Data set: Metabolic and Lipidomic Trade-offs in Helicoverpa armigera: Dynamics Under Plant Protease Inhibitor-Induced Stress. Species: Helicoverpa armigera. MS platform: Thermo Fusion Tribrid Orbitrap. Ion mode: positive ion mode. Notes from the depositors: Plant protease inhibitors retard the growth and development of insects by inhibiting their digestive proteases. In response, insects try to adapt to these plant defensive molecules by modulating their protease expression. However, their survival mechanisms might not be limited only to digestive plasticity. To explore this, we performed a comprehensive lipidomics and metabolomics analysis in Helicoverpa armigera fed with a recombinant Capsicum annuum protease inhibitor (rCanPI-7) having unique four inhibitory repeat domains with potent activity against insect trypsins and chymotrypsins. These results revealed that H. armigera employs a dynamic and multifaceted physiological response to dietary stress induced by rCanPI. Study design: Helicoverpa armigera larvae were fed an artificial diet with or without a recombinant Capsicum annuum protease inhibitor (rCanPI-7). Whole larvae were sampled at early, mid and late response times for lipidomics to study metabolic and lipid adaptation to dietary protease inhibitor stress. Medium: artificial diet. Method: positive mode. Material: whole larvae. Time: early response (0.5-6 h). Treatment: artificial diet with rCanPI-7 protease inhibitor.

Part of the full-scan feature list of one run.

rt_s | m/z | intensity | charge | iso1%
834 | 812.611 | 2.9e5 | 1 | 54
834 | 833.585 | 1.8e5 | 1 | 66
834 | 831.695 | 1.7e5 | - | -
834 | 603.441 | 9.4e4 | - | -
834 | 203.162 | 8.9e4 | - | -
834 | 740.713 | 7.9e4 | - | -
834 | 555.855 | 7.6e4 | - | -
834 | 424.363 | 6.7e4 | - | -
834 | 535.378 | 6.2e4 | - | -
836 | 882.734 | 1.0e6 | 1 | 60
836 | 722.665 | 6.8e5 | 1 | 54
836 | 907.736 | 4.4e5 | 1 | 81
836 | 812.619 | 3.8e5 | 1 | 75
836 | 864.645 | 2.0e5 | 1 | 80
836 | 717.601 | 1.3e5 | - | -
836 | 855.706 | 1.2e5 | - | -
836 | 800.712 | 1.2e5 | - | -
836 | 311.185 | 1.0e5 | - | -
836 | 353.232 | 8.7e4 | - | -
836 | 467.316 | 8.2e4 | - | -
836 | 452.394 | 4.9e4 | - | -
837 | 738.661 | 9.5e5 | 1 | 46
837 | 789.684 | 9.0e5 | - | -
837 | 929.797 | 3.9e5 | - | -
837 | 769.631 | 2.1e5 | - | -
837 | 732.610 | 7.5e4 | - | -
837 | 804.698 | 7.1e4 | - | -
839 | 937.726 | 8.0e5 | - | -
839 | 828.707 | 5.9e5 | 1 | 72
839 | 812.713 | 2.3e5 | 1 | 59
839 | 786.697 | 1.3e5 | - | -
839 | 277.216 | 7.0e4 | - | -
841 | 860.734 | 1.2e6 | 1 | 65
841 | 821.662 | 1.1e6 | 1 | 52
841 | 916.850 | 6.4e5 | - | -
841 | 819.716 | 5.1e5 | - | -
841 | 980.278 | 2.8e5 | 1 | 97
841 | 880.737 | 2.1e5 | - | -
841 | 777.604 | 1.2e5 | - | -
841 | 638.608 | 1.2e5 | - | -
841 | 980.713 | 1.0e5 | - | -
841 | 738.676 | 9.0e4 | - | -
841 | 512.415 | 6.9e4 | - | -
843 | 772.649 | 1.0e6 | 1 | 66
843 | 890.739 | 5.7e5 | - | -
843 | 899.769 | 3.5e5 | - | -
843 | 1054.876 | 2.4e5 | 1 | 78
843 | 229.451 | 1.2e5 | - | -
843 | 956.829 | 1.0e5 | - | -
843 | 965.858 | 1.0e5 | - | -
843 | 299.258 | 6.2e4 | - | -
845 | 854.723 | 1.2e6 | 1 | 59
845 | 847.678 | 1.0e6 | - | -
845 | 911.710 | 7.6e5 | 1 | 62
845 | 852.766 | 6.7e5 | 1 | 40
845 | 845.732 | 6.3e5 | - | -
845 | 938.730 | 4.3e5 | 1 | 41
845 | 802.660 | 3.2e5 | - | -
845 | 963.721 | 3.2e5 | 1 | 77
845 | 989.738 | 3.0e5 | 1 | 62
845 | 229.197 | 2.8e5 | - | -
845 | 222.693 | 2.7e5 | - | -
845 | 609.618 | 2.7e5 | 1 | 56
845 | 617.514 | 2.7e5 | 1 | 28
845 | 1028.861 | 2.5e5 | 1 | 64
845 | 918.752 | 2.2e5 | - | -
845 | 229.201 | 2.0e5 | - | -
845 | 229.448 | 1.8e5 | - | -
845 | 411.362 | 1.8e5 | - | -
845 | 222.697 | 1.7e5 | - | -
845 | 222.944 | 1.6e5 | - | -
845 | 726.660 | 1.5e5 | - | -
845 | 958.821 | 1.4e5 | - | -
845 | 727.664 | 1.3e5 | - | -
845 | 953.696 | 1.3e5 | - | -
845 | 891.715 | 1.3e5 | - | -
845 | 1099.698 | 1.1e5 | - | -
845 | 591.498 | 1.1e5 | - | -
845 | 222.948 | 1.0e5 | - | -
845 | 468.389 | 8.6e4 | - | -
845 | 796.652 | 8.4e4 | - | -
846 | 894.794 | 7.9e5 | - | -
846 | 752.676 | 5.5e5 | 1 | 50
846 | 947.766 | 2.4e5 | 1 | 69
846 | 885.695 | 1.3e5 | - | -
846 | 591.607 | 1.0e5 | - | -
846 | 223.690 | 7.9e4 | - | -
848 | 223.687 | 8.6e4 | - | -
848 | 223.937 | 7.7e4 | - | -
848 | 628.499 | 6.4e4 | - | -
850 | 848.681 | 4.9e5 | - | -
850 | 915.684 | 2.4e5 | 1 | 63
850 | 967.698 | 2.2e5 | - | -
850 | 969.822 | 1.4e5 | - | -
850 | 570.457 | 1.2e5 | - | -
850 | 784.651 | 1.1e5 | - | -
850 | 959.845 | 1.0e5 | - | -
850 | 566.570 | 8.1e4 | - | -
852 | 672.596 | 8.5e5 | 1 | 48
852 | 835.679 | 8.5e5 | 1 | 60
